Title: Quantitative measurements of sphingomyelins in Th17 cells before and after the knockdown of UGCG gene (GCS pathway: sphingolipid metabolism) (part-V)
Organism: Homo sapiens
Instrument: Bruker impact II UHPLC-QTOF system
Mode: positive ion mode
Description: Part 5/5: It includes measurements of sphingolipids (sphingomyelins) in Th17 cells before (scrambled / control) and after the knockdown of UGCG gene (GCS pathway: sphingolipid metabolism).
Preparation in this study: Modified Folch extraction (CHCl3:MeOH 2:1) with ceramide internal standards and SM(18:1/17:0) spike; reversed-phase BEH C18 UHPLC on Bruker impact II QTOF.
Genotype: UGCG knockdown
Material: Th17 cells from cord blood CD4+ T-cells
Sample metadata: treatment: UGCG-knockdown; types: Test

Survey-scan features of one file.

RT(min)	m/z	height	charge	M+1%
15.19	519.228	1.0e3	-	-
15.19	814.555	9.8e2	-	-
15.19	604.295	9.4e2	-	-
15.19	283.248	9.2e2	-	-
15.19	577.515	8.3e2	-	-
15.19	549.242	7.5e2	-	-
15.20	762.526	1.5e3	1	69
15.20	788.541	1.0e3	1	43
15.21	674.382	1.1e3	-	-
15.21	652.404	1.0e3	1	39
15.23	235.118	8.3e2	-	-
15.24	268.103	8.4e2	-	-
15.27	233.914	4.7e3	1	10
15.27	212.895	9.9e2	-	-
15.27	365.104	7.9e2	-	-
15.28	237.910	1.3e3	-	-
15.28	214.916	1.0e3	-	-
15.28	222.890	8.3e2	-	-
15.29	226.987	9.0e2	-	-
15.30	221.861	1.2e3	-	-
15.30	219.863	1.1e3	-	-
15.31	288.057	1.2e3	-	-
15.32	289.021	1.5e3	-	-
15.32	244.877	3.4e3	-	-
15.32	266.961	7.6e2	-	-
15.33	242.880	2.3e3	-	-
15.33	273.007	1.5e3	-	-
15.33	261.101	1.4e3	-	-
15.33	224.913	1.2e3	-	-
15.33	291.054	1.1e3	-	-
15.34	228.908	3.8e3	-	-
15.34	230.906	3.4e3	-	-
15.34	243.884	1.9e3	-	-
15.35	256.905	4.5e3	1	10
15.35	268.921	1.1e3	-	-
15.35	266.924	1.0e3	-	-
15.35	250.039	8.9e2	-	-
15.35	245.905	8.5e2	-	-
15.35	210.916	7.8e2	-	-
15.36	233.889	2.9e3	-	-
15.36	289.038	1.2e3	-	-
15.36	232.904	1.1e3	-	-
15.36	208.918	8.6e2	-	-
15.36	243.908	8.2e2	-	-
15.36	275.005	7.5e2	-	-
15.37	255.908	1.3e3	-	-
15.37	288.026	8.0e2	-	-
15.38	320.895	9.4e2	-	-
15.40	287.023	3.0e3	-	-
15.41	283.049	1.3e3	-	-
15.42	279.875	1.5e3	-	-
15.43	277.877	1.9e3	-	-
15.44	339.775	8.0e2	1	32
15.45	343.771	8.6e2	-	-
15.46	341.773	1.1e3	-	-
15.48	249.882	8.8e2	-	-
15.51	306.038	8.6e2	-	-
15.56	635.870	8.0e2	-	-
15.59	252.949	1.1e3	-	-
15.61	268.917	1.0e3	-	-
15.61	258.899	8.4e2	-	-
15.70	284.897	3.1e3	-	-
15.73	268.922	1.3e3	-	-
15.74	210.078	8.2e2	-	-
15.76	354.959	8.2e2	-	-
15.86	329.268	7.9e2	-	-
16.10	215.116	7.6e2	-	-
16.18	211.121	7.8e2	-	-
17.33	326.703	7.5e2	2	38
17.37	268.914	7.6e2	-	-
17.89	223.084	7.8e2	-	-
